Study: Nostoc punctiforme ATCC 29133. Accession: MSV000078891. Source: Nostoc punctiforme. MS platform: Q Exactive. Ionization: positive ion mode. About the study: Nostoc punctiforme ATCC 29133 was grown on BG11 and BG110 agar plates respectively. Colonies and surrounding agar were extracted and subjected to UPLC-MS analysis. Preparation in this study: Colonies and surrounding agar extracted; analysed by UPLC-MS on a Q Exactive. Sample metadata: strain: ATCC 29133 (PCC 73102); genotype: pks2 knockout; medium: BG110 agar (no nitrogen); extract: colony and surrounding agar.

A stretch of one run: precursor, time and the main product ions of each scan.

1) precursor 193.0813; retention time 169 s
<peaks>
(57.034,38),
(60.045,73),
(61.040,962),
(69.034,72),
(72.045,99),
(73.029,53),
(84.045,59),
(85.029,89),
(86.060,99),
(88.040,38),
(96.045,109),
(97.029,122),
(98.985,56),
(114.055,999),
(115.039,67),
(115.059,57),
(132.065,166),
(132.102,56),
(135.044,92),
(146.045,36),
(157.060,68),
(176.961,71)
</peaks>

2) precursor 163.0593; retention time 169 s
<peaks>
(55.055,17),
(57.034,19),
(61.029,53),
(69.034,999),
(70.037,42),
(71.050,104),
(73.029,157),
(80.945,11),
(81.034,133),
(83.050,60),
(85.029,43),
(87.045,30),
(91.039,31),
(97.029,21),
(99.044,980),
(100.048,54),
(109.029,20),
(117.055,230),
(118.058,15),
(127.039,29),
(139.982,49)
</peaks>

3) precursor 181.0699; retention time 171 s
<peaks>
(69.034,547),
(70.037,25),
(71.050,40),
(73.029,44),
(81.034,66),
(83.050,66),
(87.044,20),
(98.985,12),
(99.044,999),
(100.048,61),
(109.029,13),
(117.055,217),
(118.058,13),
(127.039,33)
</peaks>

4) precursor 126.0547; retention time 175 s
<peaks>
(55.055,20),
(71.050,10),
(80.050,10),
(81.034,46),
(81.070,26),
(83.050,47),
(84.960,33),
(97.029,10),
(108.045,999),
(109.029,104),
(109.048,71),
(124.087,13),
(126.055,471)
</peaks>

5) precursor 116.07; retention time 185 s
<peaks>
(55.055,60),
(57.034,59),
(59.050,87),
(69.034,999),
(69.070,182),
(70.066,82),
(71.050,142),
(72.045,119),
(72.081,65),
(73.029,87),
(73.047,93),
(74.061,65),
(88.076,54),
(91.058,239),
(97.065,54),
(98.060,89),
(98.984,236),
(99.044,111),
(100.040,46),
(114.055,49),
(114.091,217),
(116.071,241)
</peaks>

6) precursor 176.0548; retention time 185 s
<peaks>
(69.034,137),
(85.029,360),
(86.060,120),
(87.044,99),
(88.022,282),
(88.040,191),
(96.045,78),
(97.029,756),
(104.071,93),
(114.055,637),
(115.039,999),
(128.071,158),
(130.032,200),
(130.050,116),
(132.066,77),
(146.961,104),
(149.023,156),
(151.937,138),
(158.081,113),
(174.075,90),
(174.128,112),
(176.055,180)
</peaks>

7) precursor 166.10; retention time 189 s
<peaks>
(75.045,16),
(79.022,13),
(84.053,26),
(84.960,999),
(85.059,38),
(102.970,178),
(107.086,16),
(120.981,60),
(122.043,12),
(124.087,471),
(125.071,45),
(125.090,29),
(125.986,52),
(128.986,12),
(130.981,40),
(139.123,16),
(143.002,48),
(143.996,80),
(144.997,208),
(148.086,12),
(164.070,17),
(166.097,200)
</peaks>

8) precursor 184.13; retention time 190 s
<peaks>
(84.960,323),
(98.984,56),
(100.076,999),
(101.079,56),
(102.971,44),
(105.034,24),
(113.964,112),
(116.966,28),
(125.986,76),
(126.055,49),
(127.015,39),
(131.974,58),
(139.014,34),
(141.958,29),
(143.996,85),
(144.065,74),
(144.997,30),
(159.013,157),
(159.969,41),
(160.013,45),
(161.009,37),
(162.963,98)
</peaks>

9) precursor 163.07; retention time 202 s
<peaks>
(67.017,11),
(69.034,39),
(79.022,937),
(80.025,22),
(80.945,18),
(81.034,25),
(83.050,15),
(84.960,39),
(85.059,999),
(86.063,20),
(87.045,11),
(88.040,15),
(99.044,47),
(116.966,47),
(117.055,23),
(119.017,13),
(138.985,16),
(139.982,224),
(140.981,20),
(141.979,14),
(144.065,10),
(161.096,12)
</peaks>

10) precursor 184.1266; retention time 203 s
<peaks>
(69.071,22),
(72.938,34),
(84.960,154),
(85.059,23),
(90.948,22),
(98.984,50),
(100.076,999),
(101.079,56),
(101.950,41),
(102.971,36),
(105.034,24),
(113.964,192),
(117.980,21),
(126.055,24),
(127.015,20),
(130.982,22),
(131.974,133),
(137.971,29),
(139.014,80),
(141.958,22),
(143.996,25),
(159.968,33)
</peaks>

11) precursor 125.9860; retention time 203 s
<peaks>
(57.034,13),
(66.043,15),
(67.017,45),
(71.050,25),
(79.055,14),
(81.034,78),
(81.070,36),
(83.050,24),
(84.015,19),
(84.045,15),
(84.960,120),
(85.059,999),
(86.063,22),
(93.021,13),
(99.044,25),
(102.970,27),
(108.044,14),
(109.029,28),
(109.101,18),
(124.039,21),
(124.076,20),
(124.087,44)
</peaks>

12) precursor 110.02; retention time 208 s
<peaks>
(55.055,26),
(56.966,176),
(67.055,35),
(69.045,22),
(69.071,24),
(70.013,30),
(72.938,14),
(77.999,60),
(79.018,322),
(81.034,12),
(81.070,16),
(83.050,26),
(86.007,35),
(87.004,999),
(88.005,48),
(88.024,245),
(89.023,83),
(95.024,18),
(96.010,144),
(97.010,42),
(97.029,15),
(98.028,60)
</peaks>

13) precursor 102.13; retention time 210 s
<peaks>
(55.055,16),
(56.966,51),
(58.029,39),
(59.061,14),
(60.045,26),
(69.034,23),
(74.097,15),
(79.018,28),
(83.050,11),
(85.029,11),
(85.059,51),
(88.024,24),
(89.023,24),
(98.028,21),
(100.076,999),
(102.128,112)
</peaks>

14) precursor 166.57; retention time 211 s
<peaks>
(79.022,30),
(81.018,31),
(84.053,273),
(84.960,532),
(85.059,315),
(87.055,40),
(102.971,117),
(113.022,90),
(113.038,133),
(116.966,49),
(120.981,54),
(122.043,999),
(123.041,108),
(124.039,35),
(124.087,342),
(125.071,37),
(125.986,25),
(131.048,158),
(139.982,49),
(141.979,33),
(143.997,56),
(150.055,27)
</peaks>

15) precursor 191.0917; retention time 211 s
<peaks>
(71.013,59),
(84.960,37),
(85.059,36),
(88.040,37),
(99.044,35),
(107.041,999),
(116.966,295),
(121.966,40),
(122.043,41),
(138.018,55),
(138.985,36),
(139.982,483),
(140.982,41),
(144.961,40),
(146.044,47),
(154.969,82),
(166.980,52),
(167.055,61),
(167.977,639),
(168.977,68),
(169.034,41),
(174.040,39)
</peaks>

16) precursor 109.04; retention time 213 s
<peaks>
(56.965,10),
(67.055,47),
(72.938,12),
(77.999,42),
(79.018,20),
(79.055,15),
(86.007,46),
(87.004,999),
(88.005,11),
(88.024,20),
(89.023,108),
(95.009,13),
(96.010,191),
(98.028,73),
(107.041,36)
</peaks>

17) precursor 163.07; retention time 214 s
<peaks>
(61.011,12),
(63.998,14),
(67.017,12),
(69.034,23),
(79.022,908),
(80.025,20),
(80.945,65),
(84.960,66),
(85.059,999),
(86.063,27),
(87.055,12),
(98.956,21),
(99.044,29),
(115.970,14),
(116.966,116),
(117.055,17),
(119.024,76),
(137.986,22),
(138.986,45),
(139.982,657),
(140.982,51),
(141.979,22)
</peaks>

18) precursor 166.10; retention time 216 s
<peaks>
(79.022,31),
(84.960,999),
(85.059,63),
(102.970,262),
(113.022,33),
(113.038,57),
(116.966,59),
(120.981,111),
(122.043,464),
(123.040,47),
(124.087,363),
(125.071,39),
(125.090,24),
(125.986,50),
(131.048,71),
(139.982,63),
(141.979,59),
(142.966,22),
(142.978,26),
(143.997,111),
(144.961,26),
(166.097,148)
</peaks>

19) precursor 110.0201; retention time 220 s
<peaks>
(55.055,20),
(56.966,282),
(67.055,30),
(69.045,18),
(69.071,18),
(70.013,47),
(72.938,17),
(77.999,70),
(79.018,497),
(81.070,14),
(83.050,20),
(86.007,37),
(87.004,999),
(88.005,74),
(88.023,366),
(89.023,47),
(90.948,13),
(96.010,132),
(97.010,57),
(97.029,25),
(98.028,33)
</peaks>

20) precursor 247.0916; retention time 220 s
<peaks>
(55.019,49),
(57.034,84),
(69.034,58),
(72.045,36),
(72.081,136),
(73.029,132),
(84.045,79),
(85.029,92),
(86.097,112),
(97.029,467),
(115.050,999),
(116.054,42),
(124.087,105),
(125.034,86),
(126.055,140),
(127.050,165),
(133.049,94),
(155.045,52),
(157.060,124),
(181.060,87),
(191.045,69),
(211.071,147)
</peaks>

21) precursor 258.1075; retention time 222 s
<peaks>
(70.066,170),
(81.034,67),
(84.021,119),
(84.045,130),
(86.060,84),
(86.097,96),
(87.044,83),
(97.029,49),
(112.016,62),
(112.051,182),
(113.035,323),
(123.044,66),
(126.055,135),
(126.066,999),
(127.070,48),
(128.056,96),
(149.059,58),
(151.039,49),
(211.058,48),
(238.118,47),
(240.099,62),
(258.107,85)
</peaks>

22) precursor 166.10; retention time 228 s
<peaks>
(70.066,21),
(84.960,999),
(102.970,256),
(116.966,56),
(118.069,22),
(120.981,130),
(124.087,447),
(125.071,45),
(125.090,25),
(125.986,48),
(133.032,25),
(139.123,24),
(139.982,79),
(141.979,71),
(142.967,24),
(142.978,32),
(143.997,101),
(144.960,25),
(148.075,27),
(150.055,45),
(162.007,21),
(166.097,204)
</peaks>

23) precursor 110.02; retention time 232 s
<peaks>
(55.055,15),
(56.965,217),
(67.055,24),
(69.045,13),
(69.071,20),
(70.013,37),
(72.938,12),
(77.999,66),
(79.018,409),
(81.034,10),
(83.049,13),
(86.007,50),
(87.004,999),
(88.004,66),
(88.023,278),
(93.070,10),
(96.010,130),
(97.010,59),
(97.029,19)
</peaks>

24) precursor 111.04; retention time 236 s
<peaks>
(55.055,22),
(56.966,270),
(67.055,27),
(68.998,26),
(69.045,11),
(69.070,22),
(70.013,35),
(72.938,19),
(77.999,38),
(79.018,352),
(83.050,23),
(86.007,24),
(87.004,999),
(88.005,61),
(88.024,449),
(89.002,32),
(89.023,37),
(96.010,174),
(97.010,62),
(97.029,50),
(98.008,33),
(98.028,67)
</peaks>

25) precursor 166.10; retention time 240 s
<peaks>
(84.960,999),
(102.970,190),
(104.013,26),
(113.018,24),
(116.966,59),
(120.981,68),
(124.040,17),
(124.087,361),
(125.071,34),
(125.090,23),
(125.986,61),
(139.123,20),
(139.982,62),
(141.978,57),
(142.981,45),
(143.996,86),
(144.961,20),
(144.997,39),
(148.087,16),
(150.018,18),
(162.006,16),
(166.097,152)
</peaks>

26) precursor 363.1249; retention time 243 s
<peaks>
(70.066,19),
(84.045,20),
(91.058,15),
(97.029,23),
(98.984,20),
(146.996,18),
(152.056,701),
(153.060,19),
(187.002,26),
(189.006,47),
(205.015,30),
(207.017,42),
(217.068,286),
(218.071,22),
(229.067,23),
(267.882,20),
(289.088,376),
(290.091,44),
(338.853,28),
(345.114,40),
(356.863,23),
(363.125,999)
</peaks>

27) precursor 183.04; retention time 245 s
<peaks>
(57.034,42),
(72.938,138),
(84.960,160),
(90.948,79),
(98.984,85),
(100.076,73),
(101.950,244),
(105.034,44),
(113.964,999),
(116.966,49),
(119.961,134),
(127.016,49),
(131.974,696),
(137.971,119),
(139.982,62),
(141.958,312),
(143.997,53),
(155.981,45),
(159.969,487),
(160.026,77),
(160.987,58),
(169.031,87)
</peaks>

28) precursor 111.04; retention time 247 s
<peaks>
(55.055,20),
(56.966,289),
(67.055,21),
(69.071,21),
(70.013,36),
(70.029,45),
(72.938,25),
(77.999,40),
(79.018,353),
(83.050,19),
(86.007,39),
(87.004,999),
(88.024,414),
(89.002,28),
(89.023,23),
(96.010,255),
(97.010,60),
(97.029,26),
(98.008,31),
(98.028,27)
</peaks>

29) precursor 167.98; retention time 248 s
<peaks>
(81.070,24),
(84.960,999),
(85.059,25),
(102.971,202),
(107.086,35),
(109.029,29),
(116.966,101),
(120.981,86),
(124.087,210),
(125.986,52),
(126.972,22),
(128.019,21),
(128.951,29),
(139.982,94),
(140.034,38),
(143.996,78),
(144.960,47),
(146.961,34),
(148.075,32),
(150.018,20),
(166.097,74),
(167.977,202)
</peaks>

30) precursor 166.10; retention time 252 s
<peaks>
(84.960,999),
(102.970,205),
(116.966,45),
(120.981,81),
(121.032,19),
(122.027,25),
(124.043,31),
(124.087,277),
(125.071,25),
(125.090,16),
(125.986,56),
(139.123,17),
(139.982,54),
(140.982,17),
(141.978,59),
(142.966,21),
(142.979,20),
(143.997,91),
(144.960,19),
(148.075,18),
(164.056,229),
(166.097,131)
</peaks>

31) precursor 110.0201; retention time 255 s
<peaks>
(55.055,16),
(56.966,219),
(67.055,24),
(69.071,15),
(70.013,37),
(72.938,14),
(77.999,58),
(79.018,380),
(81.070,11),
(83.050,11),
(86.007,49),
(87.004,999),
(88.005,60),
(88.023,272),
(90.948,14),
(96.010,105),
(97.010,57),
(97.029,14)
</peaks>

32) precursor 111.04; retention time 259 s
<peaks>
(55.055,22),
(56.966,324),
(67.055,23),
(70.013,31),
(72.938,27),
(77.999,46),
(79.018,391),
(83.050,15),
(86.007,28),
(87.004,999),
(88.024,472),
(89.003,27),
(89.023,16),
(96.010,205),
(97.010,84),
(97.029,23),
(98.007,31),
(98.028,17),
(109.076,18)
</peaks>

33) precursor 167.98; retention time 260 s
<peaks>
(84.960,999),
(102.971,198),
(107.086,25),
(116.966,92),
(120.981,64),
(124.087,186),
(125.071,21),
(125.986,49),
(126.972,21),
(128.019,20),
(128.951,32),
(139.123,17),
(139.982,89),
(140.034,18),
(140.951,18),
(143.997,74),
(144.961,36),
(146.961,23),
(150.055,24),
(154.969,17),
(166.097,74),
(167.977,190)
</peaks>

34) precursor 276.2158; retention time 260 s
<peaks>
(57.071,30),
(84.081,19),
(85.065,28),
(97.029,48),
(107.967,23),
(123.117,34),
(131.974,29),
(136.097,450),
(137.100,21),
(176.128,756),
(177.131,71),
(184.170,23),
(201.922,24),
(203.938,29),
(213.922,153),
(215.066,57),
(219.932,21),
(229.927,19),
(231.933,28),
(235.169,88),
(252.917,42),
(276.216,999)
</peaks>

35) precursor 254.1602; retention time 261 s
<peaks>
(70.066,35),
(81.071,12),
(83.086,11),
(98.060,16),
(125.071,22),
(136.062,127),
(137.066,21),
(166.133,69),
(167.117,116),
(168.121,11),
(185.103,12),
(194.128,908),
(195.113,999),
(196.116,123),
(201.922,11),
(209.139,13),
(212.139,37),
(213.922,43),
(220.107,77),
(237.134,99),
(238.137,16),
(254.160,905)
</peaks>

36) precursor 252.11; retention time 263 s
<peaks>
(99.044,13),
(117.055,50),
(136.061,999),
(137.066,51),
(194.128,122),
(195.112,99),
(237.134,20)
</peaks>

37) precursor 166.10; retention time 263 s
<peaks>
(84.960,999),
(102.970,207),
(116.966,45),
(118.963,12),
(120.981,60),
(124.087,295),
(125.071,30),
(125.090,17),
(125.986,61),
(139.123,15),
(139.982,52),
(140.982,15),
(141.978,58),
(142.966,18),
(142.978,23),
(143.997,82),
(144.960,18),
(148.086,14),
(162.007,15),
(166.097,120)
</peaks>

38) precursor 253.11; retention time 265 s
<peaks>
(99.044,14),
(117.055,42),
(136.061,999),
(137.066,52),
(194.128,171),
(195.112,156),
(220.107,12),
(237.134,32)
</peaks>

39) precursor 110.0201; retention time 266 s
<peaks>
(55.055,25),
(56.966,278),
(67.055,33),
(69.045,18),
(69.070,27),
(70.013,31),
(72.938,17),
(77.999,36),
(79.018,399),
(83.049,19),
(86.007,41),
(87.004,999),
(88.004,52),
(88.023,415),
(96.010,183),
(97.010,86),
(97.029,43),
(106.015,17)
</peaks>

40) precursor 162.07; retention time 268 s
<peaks>
(59.050,14),
(72.938,12),
(80.945,60),
(84.960,103),
(95.031,17),
(98.956,24),
(101.950,49),
(102.970,21),
(113.964,44),
(114.971,17),
(115.970,19),
(116.966,192),
(119.960,33),
(122.058,20),
(131.974,36),
(137.971,31),
(137.987,80),
(138.986,89),
(139.982,999),
(140.981,33),
(143.996,16),
(155.981,14)
</peaks>

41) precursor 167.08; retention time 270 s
<peaks>
(84.960,999),
(102.970,204),
(116.966,87),
(120.981,83),
(121.065,16),
(124.087,262),
(125.071,26),
(125.090,19),
(125.986,56),
(126.972,24),
(139.122,17),
(139.982,85),
(140.034,22),
(140.951,15),
(141.979,19),
(142.967,14),
(142.979,21),
(143.996,89),
(144.960,41),
(144.982,15),
(149.070,21),
(167.081,235)
</peaks>

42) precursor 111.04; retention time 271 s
<peaks>
(55.055,17),
(56.966,242),
(67.055,14),
(69.071,17),
(70.013,31),
(72.938,23),
(77.999,43),
(79.018,351),
(83.050,16),
(86.007,33),
(87.004,999),
(88.005,50),
(88.024,359),
(89.002,21),
(90.948,14),
(96.010,167),
(97.010,51),
(97.029,36),
(98.008,19)
</peaks>

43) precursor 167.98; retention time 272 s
<peaks>
(81.070,21),
(84.960,999),
(93.070,20),
(102.970,187),
(107.086,29),
(109.065,23),
(116.966,83),
(120.981,70),
(124.087,176),
(125.071,21),
(125.090,21),
(125.986,54),
(128.951,30),
(139.123,21),
(139.982,89),
(140.034,31),
(143.997,74),
(144.960,47),
(146.961,25),
(149.070,24),
(166.097,81),
(167.977,194)
</peaks>

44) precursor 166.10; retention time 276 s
<peaks>
(84.960,999),
(86.060,22),
(102.970,205),
(116.966,43),
(118.963,13),
(120.981,70),
(124.087,269),
(125.071,27),
(125.090,16),
(125.986,54),
(139.123,16),
(139.982,41),
(140.034,15),
(140.982,17),
(141.979,54),
(142.966,17),
(142.978,19),
(143.996,81),
(144.960,18),
(148.086,17),
(162.007,14),
(166.097,124)
</peaks>

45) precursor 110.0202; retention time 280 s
<peaks>
(55.055,14),
(56.966,266),
(67.055,19),
(69.045,12),
(70.013,33),
(72.938,14),
(77.999,42),
(79.018,355),
(86.007,63),
(87.004,999),
(88.004,52),
(88.024,317),
(96.010,179),
(97.010,72),
(97.029,42)
</peaks>

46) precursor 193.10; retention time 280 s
<peaks>
(58.066,37),
(84.960,39),
(107.967,26),
(116.966,83),
(128.019,25),
(135.044,99),
(139.982,125),
(140.982,35),
(141.970,143),
(142.978,83),
(143.130,42),
(147.957,22),
(149.012,44),
(156.957,26),
(164.984,22),
(167.022,23),
(167.977,246),
(168.977,80),
(169.973,88),
(170.973,399),
(175.027,30),
(193.097,999)
</peaks>

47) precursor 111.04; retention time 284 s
<peaks>
(55.055,11),
(56.966,318),
(67.055,12),
(69.045,10),
(69.070,24),
(70.013,54),
(72.938,25),
(77.999,44),
(79.018,407),
(83.050,20),
(85.077,10),
(86.007,22),
(87.004,999),
(88.024,391),
(89.002,11),
(96.010,200),
(97.010,59),
(97.029,31),
(98.008,37)
</peaks>

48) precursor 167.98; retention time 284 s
<peaks>
(81.070,21),
(84.960,999),
(85.963,17),
(93.070,18),
(102.970,186),
(107.086,26),
(116.966,76),
(120.981,62),
(123.081,17),
(124.087,171),
(125.071,17),
(125.986,47),
(126.972,21),
(128.951,30),
(139.982,86),
(140.033,18),
(140.951,19),
(143.997,80),
(144.960,44),
(146.961,28),
(166.097,71),
(167.977,180)
</peaks>

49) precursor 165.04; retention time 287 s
<peaks>
(80.945,76),
(84.960,956),
(98.956,30),
(102.970,215),
(114.971,24),
(116.966,273),
(117.966,35),
(118.963,34),
(120.981,74),
(124.087,999),
(125.071,85),
(125.986,56),
(137.986,26),
(139.982,959),
(140.982,179),
(141.978,226),
(142.966,47),
(142.978,75),
(143.996,87),
(148.087,52),
(156.957,23),
(165.040,799)
</peaks>

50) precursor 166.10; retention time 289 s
<peaks>
(84.960,999),
(93.070,11),
(102.970,221),
(107.049,13),
(116.966,55),
(118.963,14),
(120.981,79),
(124.087,311),
(125.071,32),
(125.090,20),
(125.986,60),
(139.123,18),
(139.982,51),
(140.982,19),
(141.978,65),
(142.966,20),
(142.978,24),
(143.996,94),
(144.960,23),
(148.087,17),
(162.007,19),
(166.097,140)
</peaks>

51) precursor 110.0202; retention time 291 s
<peaks>
(56.966,307),
(67.055,22),
(70.013,34),
(72.938,19),
(77.999,25),
(79.018,355),
(83.050,16),
(86.007,58),
(87.004,999),
(88.005,68),
(88.024,437),
(96.010,193),
(97.010,70),
(97.029,50)
</peaks>

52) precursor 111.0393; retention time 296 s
<peaks>
(56.966,256),
(67.055,11),
(70.013,33),
(72.938,20),
(77.999,35),
(79.018,384),
(86.007,23),
(87.004,999),
(88.005,52),
(88.024,367),
(89.002,31),
(96.010,140),
(97.010,56),
(97.029,27),
(98.008,25)
</peaks>

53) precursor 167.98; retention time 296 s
<peaks>
(81.070,18),
(84.960,999),
(93.070,16),
(95.086,15),
(102.971,218),
(107.086,25),
(116.966,95),
(120.981,78),
(124.087,172),
(125.071,15),
(125.986,52),
(126.972,21),
(128.019,16),
(128.951,21),
(139.123,16),
(139.982,84),
(143.997,89),
(144.961,43),
(144.982,15),
(146.961,33),
(166.097,67),
(167.977,171)
</peaks>

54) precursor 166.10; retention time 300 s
<peaks>
(84.960,999),
(102.970,199),
(107.049,10),
(116.966,37),
(120.981,56),
(121.065,11),
(124.087,268),
(125.071,26),
(125.090,15),
(125.986,57),
(139.123,16),
(139.982,44),
(140.982,16),
(141.979,56),
(142.966,13),
(142.978,17),
(143.996,87),
(144.961,16),
(162.007,16),
(166.097,126)
</peaks>

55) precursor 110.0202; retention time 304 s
<peaks>
(55.055,18),
(56.966,277),
(67.055,29),
(69.071,22),
(70.013,27),
(72.938,24),
(77.999,34),
(79.018,379),
(86.007,45),
(87.004,999),
(88.005,55),
(88.024,389),
(90.948,16),
(96.010,210),
(97.010,80),
(97.029,41)
</peaks>

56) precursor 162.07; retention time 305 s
<peaks>
(59.050,10),
(80.945,49),
(84.960,85),
(87.044,14),
(98.956,25),
(101.950,58),
(102.971,20),
(113.964,43),
(114.971,17),
(115.970,18),
(116.966,200),
(117.018,36),
(119.961,30),
(122.058,14),
(131.974,31),
(137.971,43),
(137.987,77),
(138.986,86),
(139.982,999),
(140.982,30),
(143.996,15),
(155.981,19)
</peaks>

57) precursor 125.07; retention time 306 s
<peaks>
(56.966,74),
(69.070,17),
(79.018,58),
(79.055,36),
(81.015,36),
(81.034,25),
(81.070,48),
(83.061,23),
(84.045,34),
(84.960,999),
(88.024,34),
(90.020,26),
(95.050,37),
(95.061,18),
(96.045,23),
(96.069,35),
(98.060,18),
(102.971,178),
(108.045,19),
(120.981,52),
(123.044,25),
(125.071,561)
</peaks>

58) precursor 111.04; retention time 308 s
<peaks>
(55.055,23),
(56.966,306),
(67.055,34),
(69.071,18),
(70.013,44),
(72.938,18),
(77.999,31),
(79.018,427),
(83.050,19),
(86.007,31),
(87.004,999),
(88.004,70),
(88.024,424),
(89.002,37),
(96.010,170),
(97.010,86),
(97.029,33),
(98.008,35)
</peaks>

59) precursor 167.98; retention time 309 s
<peaks>
(81.070,17),
(84.960,999),
(85.964,18),
(93.070,16),
(95.086,17),
(102.970,185),
(107.086,27),
(116.966,85),
(120.981,54),
(124.087,171),
(125.090,24),
(125.986,48),
(126.972,22),
(128.019,17),
(128.950,30),
(139.982,87),
(140.951,17),
(143.996,79),
(144.960,35),
(146.961,25),
(166.097,67),
(167.977,168)
</peaks>

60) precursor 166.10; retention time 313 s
<peaks>
(84.960,999),
(102.970,185),
(116.966,40),
(118.963,11),
(120.981,63),
(124.087,277),
(125.071,29),
(125.090,17),
(125.986,58),
(126.972,11),
(139.122,13),
(139.982,53),
(140.982,21),
(141.979,62),
(142.966,18),
(142.978,22),
(143.996,89),
(144.960,20),
(148.086,17),
(162.006,14),
(166.097,131)
</peaks>

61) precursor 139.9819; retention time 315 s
<peaks>
(56.966,144),
(67.055,22),
(80.946,173),
(81.070,29),
(93.070,20),
(95.049,23),
(95.086,58),
(97.065,24),
(98.956,61),
(98.985,98),
(100.076,41),
(112.039,41),
(113.964,33),
(114.971,56),
(115.970,86),
(116.966,999),
(117.966,77),
(121.029,20),
(131.974,21),
(137.987,31),
(138.055,26),
(139.982,697)
</peaks>

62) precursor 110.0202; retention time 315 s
<peaks>
(56.966,213),
(67.055,11),
(70.013,43),
(72.938,12),
(77.999,39),
(79.018,369),
(86.007,46),
(87.004,999),
(88.005,71),
(88.024,314),
(96.010,179),
(97.010,61),
(97.029,29)
</peaks>

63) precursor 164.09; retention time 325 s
<peaks>
(80.945,52),
(84.960,27),
(98.956,18),
(102.970,9),
(115.970,7),
(116.966,133),
(117.966,10),
(118.963,11),
(122.058,13),
(124.087,52),
(138.986,22),
(139.982,640),
(140.982,61),
(141.978,70),
(142.966,9),
(142.978,9),
(148.086,12),
(164.093,999)
</peaks>
